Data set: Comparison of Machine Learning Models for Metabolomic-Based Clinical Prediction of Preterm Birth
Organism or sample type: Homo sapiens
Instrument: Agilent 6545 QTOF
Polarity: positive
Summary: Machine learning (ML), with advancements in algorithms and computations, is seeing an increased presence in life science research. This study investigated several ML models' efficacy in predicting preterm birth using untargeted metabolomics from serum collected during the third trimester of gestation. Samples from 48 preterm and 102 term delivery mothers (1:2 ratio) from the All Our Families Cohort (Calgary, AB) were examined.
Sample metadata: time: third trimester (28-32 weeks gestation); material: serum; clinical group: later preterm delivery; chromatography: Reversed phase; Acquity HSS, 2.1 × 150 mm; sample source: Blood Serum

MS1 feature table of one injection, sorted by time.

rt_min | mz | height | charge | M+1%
5.54 | 69.994 | 5.0e2 | - | -
5.54 | 291.119 | 3.6e2 | - | -
5.55 | 375.198 | 4.2e2 | - | -
5.55 | 69.495 | 3.2e2 | - | -
5.55 | 277.102 | 6.2e2 | - | -
5.56 | 253.105 | 3.7e2 | - | -
5.57 | 269.136 | 1.5e3 | - | -
5.57 | 329.156 | 8.7e2 | - | -
5.57 | 225.146 | 5.8e2 | - | -
5.57 | 154.123 | 5.1e2 | - | -
5.58 | 202.017 | 1.2e3 | - | -
5.58 | 235.154 | 8.3e2 | - | -
5.58 | 262.986 | 4.3e2 | - | -
5.58 | 241.068 | 1.0e3 | - | -
5.59 | 283.146 | 1.5e3 | - | -
5.59 | 217.990 | 9.6e2 | - | -
5.59 | 197.115 | 8.5e2 | - | -
5.59 | 101.059 | 7.1e2 | - | -
5.59 | 208.035 | 6.9e2 | - | -
5.59 | 285.130 | 3.5e2 | - | -
5.59 | 241.141 | 4.4e2 | - | -
5.59 | 234.993 | 3.9e2 | - | -
5.60 | 239.125 | 9.9e2 | - | -
5.60 | 122.964 | 7.5e2 | - | -
5.60 | 167.012 | 3.9e2 | - | -
5.60 | 104.008 | 3.1e2 | - | -
5.61 | 271.115 | 1.2e3 | - | -
5.61 | 351.111 | 3.5e2 | - | -
5.61 | 88.509 | 3.3e2 | - | -
5.62 | 221.078 | 1.2e3 | - | -
5.62 | 281.099 | 7.1e2 | - | -
5.62 | 611.359 | 5.4e2 | - | -
5.63 | 237.146 | 5.4e2 | - | -
5.63 | 208.130 | 4.3e2 | - | -
5.63 | 292.070 | 1.5e3 | - | -
5.63 | 217.081 | 8.2e2 | - | -
5.63 | 161.065 | 8.1e2 | - | -
5.63 | 205.083 | 7.3e2 | - | -
5.63 | 86.517 | 6.0e2 | - | -
5.63 | 321.130 | 5.2e2 | - | -
5.63 | 202.112 | 4.5e2 | - | -
5.63 | 156.068 | 4.5e2 | - | -
5.63 | 112.991 | 4.2e2 | - | -
5.63 | 345.187 | 3.6e2 | - | -
5.63 | 309.130 | 3.4e2 | - | -
5.64 | 172.028 | 1.8e3 | - | -
5.64 | 191.128 | 1.7e3 | - | -
5.64 | 305.161 | 1.5e3 | 2 | 34
5.64 | 285.065 | 8.7e2 | - | -
5.64 | 218.087 | 8.5e2 | - | -
5.64 | 465.200 | 6.0e2 | - | -
5.64 | 238.142 | 5.4e2 | - | -
5.64 | 211.101 | 4.2e2 | - | -
5.64 | 403.229 | 3.4e2 | - | -
5.64 | 71.085 | 1.2e3 | - | -
5.64 | 235.092 | 1.2e3 | - | -
5.64 | 136.056 | 6.6e2 | - | -
5.64 | 291.052 | 5.0e2 | - | -
5.64 | 343.067 | 4.2e2 | - | -
5.64 | 265.141 | 4.1e2 | - | -
5.64 | 311.145 | 3.7e2 | - | -
5.65 | 109.100 | 5.2e2 | - | -
5.65 | 307.151 | 3.8e2 | - | -
5.65 | 419.224 | 5.6e2 | - | -
5.65 | 105.033 | 5.1e2 | - | -
5.66 | 303.119 | 3.6e2 | - | -
5.66 | 177.088 | 1.3e3 | - | -
5.66 | 186.221 | 9.4e2 | - | -
5.66 | 234.112 | 4.9e2 | - | -
5.67 | 184.206 | 4.8e2 | - | -
5.67 | 199.094 | 3.1e2 | - | -
5.68 | 267.120 | 1.0e3 | - | -
5.68 | 291.119 | 3.5e2 | - | -
5.68 | 253.105 | 3.3e2 | - | -
5.69 | 128.106 | 7.0e2 | - | -
5.69 | 104.008 | 3.4e2 | - | -
5.70 | 181.120 | 4.3e2 | - | -
5.70 | 142.122 | 4.3e2 | - | -
5.71 | 325.160 | 4.5e2 | - | -
5.71 | 475.206 | 3.6e2 | - | -
5.72 | 239.161 | 6.8e2 | - | -
5.72 | 267.156 | 4.3e2 | - | -
5.72 | 488.342 | 3.4e2 | - | -
5.73 | 90.507 | 1.2e3 | - | -
5.73 | 207.159 | 9.4e2 | - | -
5.74 | 333.144 | 1.1e3 | - | -
5.74 | 494.300 | 6.3e2 | - | -
5.74 | 192.065 | 3.7e2 | - | -
5.74 | 263.125 | 3.9e2 | - | -
5.74 | 285.130 | 3.5e2 | - | -
5.74 | 176.070 | 3.4e2 | - | -
5.75 | 219.098 | 3.5e2 | - | -
5.75 | 88.509 | 4.7e2 | - | -
5.75 | 307.151 | 3.3e2 | - | -
5.76 | 250.141 | 4.7e2 | - | -
5.76 | 135.117 | 3.8e2 | - | -
5.76 | 245.174 | 1.9e3 | 1 | 16
5.76 | 151.070 | 7.1e2 | - | -
5.77 | 253.141 | 1.1e3 | - | -
5.77 | 153.127 | 6.3e2 | - | -
5.77 | 263.184 | 4.2e2 | - | -
5.77 | 355.125 | 3.3e2 | - | -
5.77 | 98.984 | 9.7e2 | - | -
5.77 | 463.250 | 5.4e2 | - | -
5.77 | 227.164 | 3.6e2 | - | -
5.77 | 315.177 | 3.2e2 | - | -
5.79 | 210.112 | 1.4e3 | - | -
5.80 | 69.495 | 3.1e2 | - | -
5.80 | 327.177 | 5.7e2 | - | -
5.80 | 91.007 | 3.1e2 | - | -
5.81 | 238.142 | 6.2e2 | - | -
5.81 | 421.221 | 4.5e2 | - | -
5.81 | 249.109 | 1.4e3 | - | -
5.81 | 195.002 | 3.2e2 | - | -
5.82 | 314.231 | 7.3e2 | - | -
5.82 | 200.128 | 5.9e2 | - | -
5.82 | 251.088 | 4.4e2 | - | -
5.82 | 507.276 | 3.4e2 | - | -
5.82 | 185.115 | 3.2e2 | - | -
5.82 | 241.141 | 1.1e3 | - | -
5.83 | 311.145 | 1.5e3 | - | -
5.83 | 274.141 | 8.3e2 | - | -
5.83 | 112.991 | 8.3e2 | - | -
5.83 | 246.130 | 4.2e2 | - | -
5.84 | 281.097 | 1.8e3 | - | -
5.84 | 205.083 | 1.5e3 | - | -
5.84 | 223.048 | 1.2e3 | - | -
5.84 | 219.089 | 1.2e3 | - | -
5.84 | 290.044 | 1.2e3 | - | -
5.84 | 456.140 | 6.2e2 | - | -
5.84 | 296.107 | 5.2e2 | - | -
5.84 | 217.088 | 5.1e2 | - | -
5.84 | 237.061 | 4.8e2 | - | -
5.84 | 314.148 | 4.2e2 | - | -
5.84 | 334.137 | 3.9e2 | - | -
5.84 | 350.028 | 3.1e2 | - | -
5.85 | 212.098 | 1.8e3 | 2 | 26
5.85 | 321.122 | 1.7e3 | - | -
5.85 | 425.212 | 1.7e3 | 1 | 19
5.85 | 419.194 | 1.5e3 | 1 | 17
5.85 | 297.061 | 1.5e3 | - | -
5.85 | 229.075 | 1.3e3 | - | -
5.85 | 360.056 | 9.2e2 | - | -
5.85 | 217.589 | 8.7e2 | - | -
5.85 | 332.120 | 7.5e2 | - | -
5.85 | 259.101 | 4.4e2 | - | -
5.85 | 293.053 | 4.3e2 | - | -
5.85 | 333.037 | 4.3e2 | - | -
5.85 | 186.005 | 4.1e2 | - | -
5.85 | 265.052 | 4.0e2 | - | -
5.85 | 426.676 | 3.9e2 | - | -
5.85 | 359.032 | 3.7e2 | - | -
5.85 | 220.086 | 3.6e2 | - | -
5.85 | 377.046 | 3.3e2 | - | -
5.85 | 307.157 | 1.8e3 | 2 | 27
5.85 | 161.065 | 1.3e3 | - | -
5.85 | 107.966 | 1.0e3 | - | -
5.85 | 403.228 | 9.5e2 | - | -
5.85 | 263.057 | 7.7e2 | - | -
5.85 | 331.617 | 7.1e2 | - | -
5.85 | 336.086 | 5.8e2 | - | -
5.85 | 131.929 | 5.5e2 | - | -
5.85 | 279.073 | 5.0e2 | - | -
5.85 | 533.187 | 4.8e2 | - | -
5.85 | 277.084 | 4.6e2 | - | -
5.85 | 203.111 | 4.5e2 | - | -
5.85 | 90.976 | 4.0e2 | - | -
5.85 | 375.003 | 3.6e2 | - | -
5.85 | 253.103 | 3.3e2 | - | -
5.86 | 324.134 | 8.5e2 | - | -
5.86 | 117.091 | 7.7e2 | - | -
5.86 | 345.157 | 5.2e2 | - | -
5.86 | 245.047 | 5.0e2 | - | -
5.86 | 432.163 | 4.2e2 | - | -
5.86 | 365.049 | 3.5e2 | - | -
5.86 | 312.149 | 3.1e2 | - | -
5.86 | 327.142 | 6.1e2 | - | -
5.86 | 436.167 | 4.6e2 | - | -
5.87 | 285.065 | 5.9e2 | - | -
5.87 | 136.056 | 1.3e3 | - | -
5.87 | 237.109 | 9.7e2 | - | -
5.88 | 375.234 | 1.5e3 | 1 | 21
5.88 | 156.068 | 1.1e3 | - | -
5.88 | 86.517 | 7.1e2 | - | -
5.88 | 156.051 | 5.0e2 | - | -
5.88 | 140.068 | 4.5e2 | - | -
5.88 | 241.104 | 4.1e2 | - | -
5.88 | 581.349 | 1.3e3 | 1 | 30
5.88 | 283.151 | 9.0e2 | - | -
5.88 | 329.192 | 8.4e2 | - | -
5.88 | 265.104 | 6.5e2 | - | -
5.88 | 281.135 | 5.6e2 | - | -
5.88 | 196.131 | 5.1e2 | - | -
5.90 | 185.115 | 3.1e2 | - | -
5.90 | 181.122 | 3.2e2 | - | -
5.91 | 123.080 | 9.1e2 | - | -
5.91 | 465.247 | 5.3e2 | - | -
5.91 | 207.099 | 1.9e3 | - | -
5.91 | 263.128 | 3.7e2 | - | -
5.91 | 241.105 | 3.5e2 | - | -
5.92 | 156.138 | 6.7e2 | - | -
5.92 | 279.156 | 4.8e2 | - | -
5.92 | 355.126 | 4.2e2 | - | -
5.92 | 251.125 | 6.9e2 | - | -
5.94 | 374.213 | 6.2e2 | - | -
5.94 | 149.059 | 5.6e2 | - | -
5.94 | 551.302 | 3.9e2 | - | -
5.95 | 273.167 | 7.7e2 | - | -
5.95 | 464.190 | 4.0e2 | - | -
5.96 | 327.177 | 6.2e2 | - | -
5.97 | 223.130 | 1.4e3 | - | -
5.97 | 625.375 | 8.2e2 | - | -
5.97 | 152.016 | 5.4e2 | - | -
5.97 | 293.135 | 5.1e2 | - | -
5.97 | 287.182 | 6.3e2 | - | -
5.97 | 277.141 | 3.6e2 | - | -
5.98 | 195.099 | 8.0e2 | - | -
5.98 | 132.004 | 1.5e3 | - | -
5.98 | 209.078 | 5.6e2 | - | -
5.98 | 139.112 | 5.4e2 | - | -
5.99 | 144.138 | 9.1e2 | - | -
6.00 | 224.127 | 3.4e2 | - | -
6.00 | 333.143 | 9.6e2 | - | -
6.00 | 669.402 | 4.1e2 | - | -
6.01 | 69.495 | 3.6e2 | - | -
6.01 | 595.329 | 3.3e2 | - | -
6.01 | 343.172 | 3.2e2 | - | -
6.01 | 346.195 | 4.5e2 | - | -
6.02 | 177.007 | 5.4e2 | - | -
6.03 | 257.136 | 3.4e2 | - | -
6.03 | 265.188 | 3.8e2 | - | -
6.04 | 295.151 | 9.9e2 | - | -
6.04 | 280.018 | 6.3e2 | - | -
6.04 | 149.023 | 3.4e2 | - | -
6.04 | 325.160 | 3.4e2 | - | -
6.04 | 158.002 | 4.5e2 | - | -
6.06 | 203.104 | 1.5e3 | - | -
6.06 | 90.008 | 7.5e2 | - | -
6.06 | 295.189 | 4.4e2 | - | -
6.07 | 261.105 | 6.0e2 | - | -
6.08 | 177.148 | 6.1e2 | - | -
6.08 | 309.166 | 3.3e2 | - | -
6.08 | 247.153 | 9.6e2 | - | -
6.08 | 309.130 | 6.5e2 | - | -
6.08 | 313.161 | 4.8e2 | - | -
6.08 | 223.094 | 4.8e2 | - | -
6.08 | 293.135 | 4.0e2 | - | -
6.09 | 291.117 | 1.2e3 | - | -
6.09 | 163.568 | 9.7e2 | - | -
6.09 | 143.054 | 7.6e2 | - | -
6.09 | 368.208 | 4.9e2 | - | -
6.09 | 285.101 | 4.5e2 | - | -
6.10 | 317.192 | 5.6e2 | - | -
6.11 | 239.162 | 1.0e3 | - | -
6.11 | 237.146 | 1.0e3 | - | -
6.11 | 390.221 | 4.8e2 | - | -
6.12 | 239.088 | 6.9e2 | - | -
6.12 | 282.167 | 4.8e2 | - | -
6.13 | 283.151 | 1.5e3 | 1 | 22
6.13 | 255.119 | 6.4e2 | - | -
6.13 | 134.118 | 3.1e2 | - | -
6.13 | 271.150 | 1.1e3 | - | -
6.13 | 178.086 | 4.8e2 | - | -
6.14 | 508.316 | 6.2e2 | - | -
6.14 | 239.125 | 3.7e2 | - | -
6.16 | 202.099 | 8.4e2 | - | -
6.16 | 225.110 | 5.4e2 | - | -
6.16 | 237.109 | 3.7e2 | - | -
6.16 | 249.109 | 4.2e2 | - | -
6.16 | 296.148 | 3.5e2 | - | -
6.17 | 265.141 | 6.6e2 | - | -
6.17 | 287.182 | 4.4e2 | - | -
6.17 | 230.146 | 3.3e2 | - | -
6.18 | 285.095 | 8.4e2 | - | -
6.18 | 552.341 | 5.1e2 | - | -
6.18 | 211.094 | 9.1e2 | - | -
6.19 | 303.120 | 1.1e3 | - | -
6.20 | 233.075 | 5.9e2 | - | -
6.21 | 134.547 | 3.7e2 | - | -
6.21 | 412.235 | 3.6e2 | - | -
6.21 | 325.161 | 5.6e2 | - | -
6.21 | 277.141 | 5.2e2 | - | -
6.22 | 130.966 | 3.2e2 | - | -
6.22 | 69.495 | 3.2e2 | - | -
6.23 | 233.114 | 5.1e2 | - | -
6.23 | 361.218 | 4.8e2 | - | -
6.23 | 209.115 | 4.3e2 | - | -
6.24 | 357.187 | 1.1e3 | - | -
6.24 | 241.141 | 6.6e2 | - | -
6.25 | 239.162 | 1.4e3 | - | -
6.25 | 305.135 | 5.5e2 | - | -
6.25 | 596.368 | 4.6e2 | - | -
6.25 | 302.232 | 3.2e2 | - | -
6.25 | 122.964 | 7.0e2 | - | -
6.26 | 237.109 | 1.2e3 | - | -
6.27 | 341.193 | 5.0e2 | - | -
6.27 | 595.365 | 1.6e3 | - | -
6.27 | 180.048 | 5.4e2 | - | -
6.28 | 197.078 | 9.3e2 | - | -
6.28 | 183.149 | 3.9e2 | - | -
6.28 | 225.146 | 5.5e2 | - | -
6.29 | 144.138 | 1.5e3 | - | -
6.29 | 311.181 | 3.8e2 | - | -
6.30 | 521.291 | 3.5e2 | - | -
6.30 | 565.317 | 3.2e2 | - | -
6.30 | 267.120 | 1.5e3 | - | -
6.30 | 264.157 | 1.3e3 | - | -
6.30 | 243.157 | 4.4e2 | - | -
6.31 | 105.033 | 8.9e2 | - | -
6.31 | 249.109 | 7.0e2 | - | -
6.32 | 639.391 | 1.1e3 | 1 | 33
6.32 | 223.093 | 4.8e2 | - | -
6.32 | 291.120 | 4.6e2 | - | -
6.33 | 279.156 | 5.5e2 | - | -
6.33 | 302.031 | 3.3e2 | - | -
6.34 | 261.109 | 8.3e2 | - | -
6.34 | 323.145 | 6.9e2 | - | -
6.34 | 683.417 | 6.1e2 | - | -
6.34 | 91.007 | 3.2e2 | - | -
6.34 | 353.203 | 6.8e2 | - | -
6.35 | 235.130 | 8.1e2 | - | -
6.35 | 363.216 | 4.5e2 | - | -
6.35 | 69.495 | 3.3e2 | - | -
6.36 | 177.091 | 3.9e2 | - | -
6.37 | 609.344 | 3.3e2 | - | -
6.37 | 299.146 | 1.0e3 | - | -
6.38 | 209.114 | 1.2e3 | - | -
6.38 | 252.156 | 1.0e3 | - | -
6.39 | 235.094 | 7.9e2 | - | -
6.39 | 197.115 | 4.3e2 | - | -
6.39 | 127.073 | 4.1e2 | - | -
6.39 | 200.164 | 3.8e2 | - | -
6.40 | 190.085 | 4.6e2 | - | -
6.40 | 369.187 | 4.1e2 | - | -
6.40 | 727.442 | 3.6e2 | - | -
6.40 | 375.216 | 7.5e2 | - | -
6.40 | 281.135 | 3.5e2 | - | -
6.41 | 223.149 | 3.3e2 | - | -
6.41 | 357.188 | 1.4e3 | - | -
6.41 | 265.104 | 4.0e2 | - | -
6.42 | 255.193 | 7.4e2 | - | -
6.43 | 285.130 | 5.7e2 | - | -
6.43 | 252.123 | 5.5e2 | - | -
6.43 | 293.195 | 3.3e2 | - | -
6.44 | 337.162 | 1.2e3 | - | -
6.44 | 134.096 | 7.2e2 | - | -
6.44 | 144.138 | 5.3e2 | - | -
6.44 | 293.135 | 9.4e2 | - | -
6.45 | 243.157 | 7.2e2 | - | -
6.45 | 245.132 | 5.1e2 | - | -
6.45 | 105.033 | 4.1e2 | - | -
6.46 | 195.099 | 1.2e3 | - | -
6.46 | 397.229 | 8.7e2 | - | -
6.46 | 329.156 | 4.0e2 | - | -
6.46 | 291.156 | 3.5e2 | - | -
6.46 | 249.109 | 3.4e2 | - | -
6.46 | 341.193 | 6.2e2 | - | -
6.46 | 279.120 | 4.8e2 | - | -
6.46 | 303.119 | 3.8e2 | - | -
6.46 | 89.008 | 3.4e2 | - | -
6.48 | 241.177 | 4.2e2 | - | -
6.48 | 241.104 | 3.8e2 | - | -
6.48 | 268.225 | 3.2e2 | - | -
6.49 | 246.243 | 1.6e3 | - | -
6.49 | 419.242 | 8.6e2 | - | -
6.49 | 433.276 | 7.9e2 | - | -
6.49 | 269.127 | 6.2e2 | - | -
6.52 | 238.177 | 1.2e3 | - | -
6.52 | 302.031 | 7.9e2 | - | -
6.53 | 304.028 | 5.9e2 | - | -
6.53 | 339.177 | 4.1e2 | - | -
6.53 | 269.135 | 3.7e2 | - | -
6.54 | 477.302 | 1.2e3 | 1 | 28
6.54 | 219.174 | 5.1e2 | - | -
6.54 | 441.255 | 4.7e2 | - | -
6.54 | 287.182 | 4.3e2 | - | -
6.54 | 291.157 | 3.3e2 | - | -
6.55 | 107.085 | 4.1e2 | - | -
6.55 | 285.130 | 3.3e2 | - | -
6.55 | 943.989 | 3.5e2 | - | -
6.55 | 463.269 | 3.4e2 | - | -
6.56 | 522.331 | 3.7e2 | - | -
6.56 | 297.130 | 3.5e2 | - | -
6.57 | 193.120 | 9.7e2 | - | -
6.57 | 432.256 | 7.3e2 | - | -
6.57 | 294.167 | 4.9e2 | - | -
6.57 | 291.120 | 3.6e2 | - | -
6.58 | 121.088 | 9.1e2 | - | -
6.58 | 167.013 | 3.1e2 | - | -
6.58 | 521.328 | 1.6e3 | - | -
6.58 | 227.104 | 7.0e2 | - | -
6.59 | 144.138 | 1.1e3 | - | -
6.59 | 236.162 | 4.0e2 | - | -
6.60 | 263.125 | 1.1e3 | - | -
6.60 | 219.099 | 3.9e2 | - | -
6.60 | 69.495 | 3.7e2 | - | -
6.60 | 281.135 | 3.5e2 | - | -
6.61 | 170.575 | 6.8e2 | - | -
6.61 | 122.096 | 6.8e2 | - | -
6.61 | 325.160 | 3.3e2 | - | -
